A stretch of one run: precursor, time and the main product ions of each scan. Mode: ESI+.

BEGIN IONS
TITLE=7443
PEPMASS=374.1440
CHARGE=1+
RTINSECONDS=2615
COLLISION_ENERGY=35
126.934 29
149.069 3
156.995 4
171.078 6
175.001 5
189.073 6
194.831 11
199.093 11
213.082 2
216.998 23
231.040 21
234.902 11
248.202 10
249.084 8
266.114 8
303.156 13
320.189 9
320.959 46
339.120 100
355.203 3
END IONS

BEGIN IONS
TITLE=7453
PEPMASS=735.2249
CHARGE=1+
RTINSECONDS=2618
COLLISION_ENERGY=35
271.079 2
421.164 4
519.142 3
651.204 53
691.287 100
717.271 4
END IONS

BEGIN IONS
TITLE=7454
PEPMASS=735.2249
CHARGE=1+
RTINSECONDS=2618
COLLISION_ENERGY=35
271.181 2
421.219 5
519.179 2
651.187 50
652.269 11
691.308 100
692.297 22
717.281 4
END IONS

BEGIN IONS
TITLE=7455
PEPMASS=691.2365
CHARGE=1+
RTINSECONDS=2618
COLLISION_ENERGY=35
253.202 3
271.173 46
289.105 42
313.249 2
331.281 2
379.266 3
385.271 8
403.171 8
421.228 100
457.156 2
541.207 13
559.285 73
672.836 2
END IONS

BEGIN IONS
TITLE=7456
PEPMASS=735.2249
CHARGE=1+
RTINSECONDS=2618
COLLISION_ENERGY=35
421.204 3
422.250 3
651.456 12
652.230 41
653.188 25
692.244 100
693.306 57
718.263 5
719.310 4
END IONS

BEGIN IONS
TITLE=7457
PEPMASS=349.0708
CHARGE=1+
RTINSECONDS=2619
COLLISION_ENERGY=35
245.048 100
END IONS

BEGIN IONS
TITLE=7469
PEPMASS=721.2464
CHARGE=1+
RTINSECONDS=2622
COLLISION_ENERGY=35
247.228 5
253.163 7
271.171 100
273.298 4
286.133 3
289.140 23
301.115 20
343.189 2
367.232 3
385.170 17
403.287 19
409.276 6
421.316 59
469.282 2
487.257 5
505.214 3
553.378 3
571.260 35
589.285 33
637.287 2
703.490 6
END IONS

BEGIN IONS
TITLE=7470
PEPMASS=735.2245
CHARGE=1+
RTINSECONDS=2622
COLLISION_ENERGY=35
421.199 4
651.195 48
652.219 5
691.317 100
692.351 15
717.256 5
END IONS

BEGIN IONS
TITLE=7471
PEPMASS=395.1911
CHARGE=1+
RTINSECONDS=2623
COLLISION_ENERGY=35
126.954 3
128.988 3
147.044 5
187.086 3
231.096 14
233.177 2
249.063 8
273.159 2
309.275 2
333.227 5
340.911 4
349.149 5
350.321 5
351.186 22
359.032 15
377.198 100
386.039 3
END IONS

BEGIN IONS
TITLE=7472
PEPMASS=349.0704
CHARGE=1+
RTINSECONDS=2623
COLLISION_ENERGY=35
245.025 100
END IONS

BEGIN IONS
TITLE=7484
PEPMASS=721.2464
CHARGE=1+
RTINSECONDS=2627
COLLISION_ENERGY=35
247.184 4
253.169 7
271.118 100
273.194 3
286.152 3
289.156 26
301.194 20
343.215 4
367.257 3
385.263 16
403.198 18
409.219 7
421.352 56
469.074 2
487.122 5
571.378 39
588.712 2
589.317 34
703.357 7
END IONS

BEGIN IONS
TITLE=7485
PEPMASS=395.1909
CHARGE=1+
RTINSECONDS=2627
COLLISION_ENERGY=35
147.036 4
187.095 2
230.975 13
249.005 5
273.088 3
333.274 3
341.164 5
349.090 4
350.163 5
351.180 7
359.000 15
376.425 15
377.076 100
386.185 2
END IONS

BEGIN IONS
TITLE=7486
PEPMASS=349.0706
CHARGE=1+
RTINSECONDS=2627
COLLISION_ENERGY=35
245.020 100
END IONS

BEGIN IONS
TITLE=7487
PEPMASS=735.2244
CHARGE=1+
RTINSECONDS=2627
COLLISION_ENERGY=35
421.232 2
422.333 2
651.379 9
652.244 38
653.239 5
692.223 100
693.329 10
718.260 6
END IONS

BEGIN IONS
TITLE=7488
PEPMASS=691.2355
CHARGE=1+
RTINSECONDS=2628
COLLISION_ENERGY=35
253.246 2
271.118 29
272.222 4
289.142 36
290.243 6
313.131 2
385.289 2
403.211 4
421.282 100
422.336 18
457.190 3
475.120 4
541.303 7
559.279 61
560.287 21
601.394 3
END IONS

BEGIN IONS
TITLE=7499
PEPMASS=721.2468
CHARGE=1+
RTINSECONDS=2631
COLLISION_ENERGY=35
247.197 5
253.226 7
271.124 100
273.276 3
286.182 2
289.117 23
301.197 22
313.171 2
343.137 3
367.251 3
385.201 13
403.260 19
409.216 5
421.315 62
469.207 2
487.212 5
505.222 4
553.215 2
571.299 34
589.233 34
702.766 4
703.404 4
END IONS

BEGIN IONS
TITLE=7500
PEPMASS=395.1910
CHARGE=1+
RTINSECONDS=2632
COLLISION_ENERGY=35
146.945 3
185.224 2
231.079 10
233.009 6
248.950 4
273.229 7
291.008 3
315.156 2
333.261 2
341.141 4
349.188 8
350.145 6
351.219 7
359.100 13
376.454 17
377.074 100
378.915 3
380.334 3
385.970 5
END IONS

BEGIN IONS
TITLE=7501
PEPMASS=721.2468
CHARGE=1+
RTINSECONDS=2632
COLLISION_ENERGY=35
247.149 4
253.217 7
271.140 100
272.196 14
273.226 4
286.055 2
289.146 23
290.239 4
301.103 21
302.152 3
343.183 3
367.209 2
385.278 13
386.305 4
403.222 17
404.221 4
409.313 5
421.219 62
422.306 14
487.206 5
505.046 3
571.305 33
572.296 13
589.336 34
590.354 14
703.406 6
704.504 3
END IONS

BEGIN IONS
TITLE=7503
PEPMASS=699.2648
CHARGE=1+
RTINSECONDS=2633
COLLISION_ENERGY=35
309.020 9
381.303 5
390.328 8
407.343 36
421.153 5
451.431 17
467.415 5
523.416 13
534.601 8
537.397 13
550.432 7
559.390 7
583.592 7
601.503 7
611.269 58
613.383 42
618.547 5
622.402 7
648.308 20
649.494 12
655.313 100
662.376 11
663.559 9
665.975 10
667.516 10
680.381 89
681.496 67
686.858 7
END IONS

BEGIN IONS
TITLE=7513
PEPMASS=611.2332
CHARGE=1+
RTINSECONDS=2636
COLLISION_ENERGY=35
317.112 100
479.197 26
END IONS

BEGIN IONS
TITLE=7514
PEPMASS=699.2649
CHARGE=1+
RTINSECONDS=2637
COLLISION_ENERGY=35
407.297 10
451.320 17
569.375 3
593.762 2
611.328 49
613.359 32
649.398 2
655.274 100
662.378 5
663.448 2
666.597 3
667.495 4
680.295 10
681.324 15
END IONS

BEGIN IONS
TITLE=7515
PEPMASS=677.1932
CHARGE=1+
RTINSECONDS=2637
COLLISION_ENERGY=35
284.037 20
285.097 33
317.049 12
346.342 19
501.097 27
529.014 13
544.972 15
545.653 26
560.311 18
571.571 10
588.235 13
589.350 14
604.383 10
606.883 10
615.513 10
628.491 14
631.311 11
632.506 10
633.289 25
638.801 16
641.103 17
645.356 23
646.456 38
649.361 30
653.732 29
658.517 94
659.342 100
662.901 14
END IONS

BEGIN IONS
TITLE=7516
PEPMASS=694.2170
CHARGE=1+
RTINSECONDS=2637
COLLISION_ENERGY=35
213.026 32
217.079 14
247.111 29
271.109 32
272.228 21
273.104 27
289.071 39
302.050 40
303.122 59
332.975 14
339.091 14
357.048 11
392.824 31
421.658 22
422.288 23
423.254 65
425.179 12
443.161 43
461.085 100
478.994 44
517.233 16
543.174 14
560.248 13
561.329 66
644.250 33
649.469 16
675.441 65
676.488 52
END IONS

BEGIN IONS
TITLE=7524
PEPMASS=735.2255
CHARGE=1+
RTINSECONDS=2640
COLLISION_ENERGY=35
271.143 2
333.253 3
421.336 5
519.284 2
559.283 3
603.237 3
651.165 51
691.270 100
717.318 5
END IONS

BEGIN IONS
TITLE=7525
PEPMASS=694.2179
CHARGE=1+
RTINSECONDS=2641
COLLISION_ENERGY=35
205.126 12
212.879 14
230.970 21
247.065 29
249.102 11
271.127 14
272.902 27
289.102 28
315.009 4
321.167 8
339.110 32
357.119 18
375.190 9
393.047 28
401.257 4
411.114 5
419.195 5
425.217 18
437.065 5
443.226 63
446.147 9
460.554 14
461.202 100
479.096 45
497.201 6
666.327 5
675.301 5
676.237 8
END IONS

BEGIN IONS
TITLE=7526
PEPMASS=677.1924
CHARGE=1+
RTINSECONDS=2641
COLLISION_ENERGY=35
213.250 14
222.072 16
285.157 39
317.193 23
357.254 14
364.342 14
373.440 13
403.137 14
497.177 14
500.232 13
501.340 11
527.703 15
529.246 17
554.372 12
557.682 16
589.209 22
600.660 17
615.436 28
627.523 19
632.311 12
633.467 33
638.135 14
642.864 11
645.281 49
649.272 30
658.622 100
659.427 89
668.343 12
END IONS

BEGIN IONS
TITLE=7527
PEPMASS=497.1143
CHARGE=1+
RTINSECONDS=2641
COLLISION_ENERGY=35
187.210 4
271.245 7
285.215 6
289.301 7
329.223 5
351.421 4
375.030 7
404.725 4
411.396 4
416.323 5
419.271 5
426.293 6
431.860 7
437.418 4
443.119 11
451.158 11
453.231 100
458.196 5
460.861 22
465.282 13
467.145 9
469.370 8
472.708 6
478.514 15
479.202 94
480.583 26
481.296 4
482.096 7
END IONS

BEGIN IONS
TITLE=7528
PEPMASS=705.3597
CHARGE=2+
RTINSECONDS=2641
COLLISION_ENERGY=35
243.218 8
345.040 16
375.239 7
599.328 8
601.157 7
610.093 8
653.315 22
657.816 27
658.468 58
659.136 12
666.819 56
667.585 100
695.835 13
696.581 14
811.432 12
828.568 12
829.549 14
950.581 8
951.563 27
952.572 6
958.566 12
959.535 29
1065.729 9
1088.722 21
1089.599 31
1090.633 11
1218.704 6
1219.728 13
END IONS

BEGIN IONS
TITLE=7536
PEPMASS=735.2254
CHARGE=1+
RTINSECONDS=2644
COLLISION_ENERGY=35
271.126 3
333.326 2
421.369 5
519.187 2
603.336 2
651.192 59
691.270 100
717.284 6
END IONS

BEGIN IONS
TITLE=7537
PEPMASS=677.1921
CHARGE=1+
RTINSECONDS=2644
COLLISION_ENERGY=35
285.122 100
323.311 16
329.272 9
406.307 11
491.489 16
494.342 15
500.471 9
509.427 12
512.369 15
513.263 14
529.298 10
545.185 10
560.325 26
570.655 16
588.460 22
591.598 9
605.379 9
615.613 16
624.691 27
627.630 10
632.258 21
633.393 47
645.274 60
648.423 10
649.623 12
658.399 33
659.170 75
659.786 10
END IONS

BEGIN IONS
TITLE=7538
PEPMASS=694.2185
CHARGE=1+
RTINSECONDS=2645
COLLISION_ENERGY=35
205.034 8
213.004 17
230.970 19
247.061 33
248.255 4
249.102 8
266.077 4
271.188 11
273.123 17
289.147 29
314.906 4
321.018 8
339.156 25
356.983 17
375.090 10
393.012 25
411.073 6
419.153 5
424.990 25
437.167 5
443.042 54
446.105 5
460.991 100
479.024 52
494.976 4
496.916 6
561.325 4
676.346 6
END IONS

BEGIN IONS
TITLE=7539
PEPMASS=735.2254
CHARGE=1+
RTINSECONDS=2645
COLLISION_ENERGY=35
271.155 2
421.228 5
603.247 3
651.189 51
652.291 8
691.298 100
692.273 18
717.285 6
END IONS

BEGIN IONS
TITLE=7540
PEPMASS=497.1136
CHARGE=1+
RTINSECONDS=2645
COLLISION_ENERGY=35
191.140 9
249.160 14
271.153 16
303.337 11
331.186 14
333.159 7
335.100 7
381.118 8
393.036 7
407.078 10
411.322 7
417.059 7
431.058 11
431.861 26
433.737 9
437.270 17
443.183 25
449.739 9
452.728 9
453.331 84
461.126 38
465.251 14
469.442 10
471.543 35
474.210 8
478.522 50
479.247 100
487.341 34
END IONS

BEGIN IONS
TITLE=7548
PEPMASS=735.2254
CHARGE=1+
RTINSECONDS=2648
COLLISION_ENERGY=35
271.123 3
421.262 6
603.092 2
651.212 55
691.289 100
717.401 6
END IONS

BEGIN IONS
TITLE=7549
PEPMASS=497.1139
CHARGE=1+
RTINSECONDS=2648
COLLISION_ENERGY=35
167.167 11
271.267 13
281.247 8
303.173 9
329.210 7
335.200 8
339.004 10
399.302 6
409.178 13
412.192 6
419.384 8
422.207 10
430.100 6
431.334 17
431.954 6
435.197 10
437.348 8
449.814 7
451.260 14
453.237 100
458.404 19
460.356 8
461.330 46
469.446 11
471.997 10
478.563 39
479.198 98
487.677 28
END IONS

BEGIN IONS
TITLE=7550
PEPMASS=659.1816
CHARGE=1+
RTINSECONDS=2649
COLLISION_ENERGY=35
243.070 6
247.059 10
317.122 11
327.359 10
343.375 7
357.198 15
388.261 10
435.137 9
443.240 6
447.242 7
477.138 9
479.456 6
491.351 11
538.257 8
573.204 23
587.433 16
589.380 17
599.360 11
614.548 25
615.406 46
622.399 10
623.373 42
624.117 14
640.378 100
641.463 96
642.593 6
644.517 15
650.557 14
END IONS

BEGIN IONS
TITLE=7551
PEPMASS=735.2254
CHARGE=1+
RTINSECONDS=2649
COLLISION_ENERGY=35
421.231 5
559.274 2
603.313 3
651.228 57
652.223 13
691.293 100
692.261 28
717.246 7
END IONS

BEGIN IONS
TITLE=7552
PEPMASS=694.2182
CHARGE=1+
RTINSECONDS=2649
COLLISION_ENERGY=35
205.040 10
213.094 14
229.206 6
231.022 20
247.072 31
248.213 9
249.089 8
257.232 8
271.167 12
273.103 13
289.150 27
303.196 41
339.034 31
356.983 21
375.187 10
393.008 24
425.147 19
443.106 62
444.218 8
461.025 100
462.138 22
478.963 56
480.158 10
645.376 13
663.408 6
667.426 25
676.535 9
677.360 28
END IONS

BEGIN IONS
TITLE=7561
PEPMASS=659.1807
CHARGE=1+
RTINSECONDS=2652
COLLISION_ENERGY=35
327.065 6
349.102 13
399.084 6
415.442 23
447.292 8
449.537 6
458.965 11
474.795 9
483.541 7
484.328 6
537.112 9
540.379 10
541.231 9
561.455 8
581.778 6
588.635 9
596.187 5
597.769 6
599.870 8
614.944 11
615.603 21
622.484 22
623.507 12
627.240 9
629.747 8
631.459 24
640.489 27
641.614 100
END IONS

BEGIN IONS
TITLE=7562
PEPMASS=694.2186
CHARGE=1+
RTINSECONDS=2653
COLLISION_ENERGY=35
205.081 14
213.053 17
231.022 19
247.041 33
248.924 7
271.085 14
272.128 5
273.051 18
289.111 30
303.296 13
321.000 9
338.981 22
356.996 21
375.159 10
393.051 25
411.055 7
424.946 15
437.073 6
443.028 50
444.184 13
446.109 5
461.068 100
462.072 21
478.281 8
478.979 61
480.072 13
667.286 12
677.396 12
END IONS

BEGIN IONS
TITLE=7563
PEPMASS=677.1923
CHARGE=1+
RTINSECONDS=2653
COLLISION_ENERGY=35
241.022 12
255.106 13
285.031 13
410.319 15
428.918 45
450.271 20
485.510 20
498.480 22
501.313 38
529.527 16
540.391 12
545.635 26
555.289 14
561.439 14
571.633 22
583.337 18
607.752 12
614.248 24
616.047 15
617.502 12
626.808 12
629.236 13
633.356 45
642.017 32
647.453 25
659.328 97
660.404 100
661.898 22
END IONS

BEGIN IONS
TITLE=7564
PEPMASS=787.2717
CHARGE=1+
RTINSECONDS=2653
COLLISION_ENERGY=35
287.155 8
317.141 3
339.224 4
341.225 3
429.332 2
449.135 4
467.188 14
493.241 8
511.251 6
525.265 10
615.283 17
633.258 3
635.254 2
646.508 9
647.349 30
665.386 3
710.525 5
711.332 21
736.249 2
737.284 15
754.474 23
755.306 100
768.319 3
769.320 14
END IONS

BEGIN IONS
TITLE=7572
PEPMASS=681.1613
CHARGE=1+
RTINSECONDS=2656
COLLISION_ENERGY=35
213.037 5
231.077 11
255.069 4
273.044 5
317.112 6
335.224 5
377.140 3
395.190 100
481.173 2
499.097 14
516.589 5
517.224 20
END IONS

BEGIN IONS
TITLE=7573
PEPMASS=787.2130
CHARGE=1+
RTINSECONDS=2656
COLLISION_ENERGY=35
287.166 13
317.104 6
329.195 2
339.101 5
359.036 2
373.164 2
411.222 3
449.237 5
467.180 13
493.279 7
511.226 4
525.387 11
614.259 3
615.257 18
625.061 3
633.286 4
635.223 2
646.521 11
647.365 28
665.338 3
710.665 7
711.464 22
736.384 4
737.401 13
754.245 22
755.294 100
768.494 4
769.266 12
END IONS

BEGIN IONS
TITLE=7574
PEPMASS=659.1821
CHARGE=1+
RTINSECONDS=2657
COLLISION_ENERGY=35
221.230 17
229.058 14
258.866 10
367.725 11
380.089 10
401.046 9
417.146 14
458.157 12
479.425 10
491.828 9
502.565 17
515.422 16
551.581 12
564.966 13
569.799 10
573.179 19
578.260 33
605.442 11
615.055 91
615.719 18
622.549 14
623.835 45
629.299 23
630.546 55
638.444 11
639.315 17
640.344 80
641.549 100
END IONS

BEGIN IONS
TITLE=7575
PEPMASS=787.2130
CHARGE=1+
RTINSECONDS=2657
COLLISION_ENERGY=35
287.055 14
317.196 4
339.169 7
429.183 3
449.248 10
463.213 3
467.287 13
468.404 4
493.222 8
511.142 7
525.245 13
526.356 3
589.379 2
591.293 3
615.243 14
616.387 5
625.197 4
647.269 34
648.292 10
665.147 5
711.340 21
712.422 6
737.295 18
738.392 7
755.342 100
756.324 33
769.269 17
770.409 5
END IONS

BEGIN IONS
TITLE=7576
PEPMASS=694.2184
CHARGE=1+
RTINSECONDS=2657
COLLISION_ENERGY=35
205.092 16
213.035 18
230.927 27
247.194 25
248.278 8
271.158 67
273.130 17
289.075 24
303.253 46
338.936 28
357.021 26
375.023 12
392.936 37
419.074 10
425.040 23
443.083 48
444.071 9
446.324 8
461.076 100
462.249 18
479.037 61
480.096 11
497.000 11
645.275 13
649.351 8
666.829 35
667.476 72
677.305 39
END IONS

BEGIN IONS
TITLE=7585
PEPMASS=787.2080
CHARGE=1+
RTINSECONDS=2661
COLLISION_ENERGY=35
287.112 78
317.151 14
321.073 7
329.131 15
339.196 39
359.087 4
431.283 3
449.097 53
463.322 5
467.389 17
479.147 9
493.332 10
510.944 3
525.322 10
607.136 7
615.401 16
623.335 4
625.216 21
646.558 3
647.377 26
710.435 4
711.341 23
736.572 8
737.281 21
754.342 18
755.417 100
768.688 6
769.383 20
END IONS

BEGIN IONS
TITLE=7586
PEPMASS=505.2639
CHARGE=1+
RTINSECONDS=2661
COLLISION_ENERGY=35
247.105 8
257.113 22
271.049 7
307.289 8
317.160 6
325.119 5
329.239 10
331.170 6
339.136 14
343.385 18
355.140 6
359.684 6
371.345 7
373.265 26
384.212 7
417.064 16
439.052 5
443.240 8
445.364 7
446.260 6
447.401 8
458.748 6
459.382 12
461.378 8
469.410 8
487.224 100
493.060 12
495.936 11
END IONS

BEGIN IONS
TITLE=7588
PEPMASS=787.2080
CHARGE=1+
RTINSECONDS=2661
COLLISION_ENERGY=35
287.114 25
288.148 6
317.201 6
339.083 15
359.234 4
449.206 13
450.225 4
467.281 9
468.281 4
493.244 9
511.067 4
525.198 11
526.161 4
615.293 9
616.246 4
623.335 6
625.090 6
647.279 26
648.349 8
665.275 4
711.316 18
712.375 7
737.301 18
738.418 10
755.346 100
756.430 41
769.402 23
770.327 8
END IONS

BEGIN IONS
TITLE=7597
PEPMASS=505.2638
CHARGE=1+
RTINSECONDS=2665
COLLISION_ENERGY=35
211.176 26
229.201 15
257.106 12
272.301 10
275.170 17
287.138 13
293.221 14
323.263 14
329.244 24
331.242 15
343.311 40
372.171 19
373.126 100
383.094 12
416.696 21
423.700 10
424.757 13
438.989 22
451.177 11
458.351 11
460.371 12
461.289 22
463.474 20
473.154 16
477.334 11
478.336 12
487.345 68
495.782 12
END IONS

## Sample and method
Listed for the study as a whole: Petroselinum crispum, blank sample
Mass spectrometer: LTQ-FT (Thermo Fisher Scientific)
Run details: cultivar: Paramount; treatment: cultivation shelf grown, 15N labeled; tissue: shoot
Data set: LC-MS analysis of parsley
Accession: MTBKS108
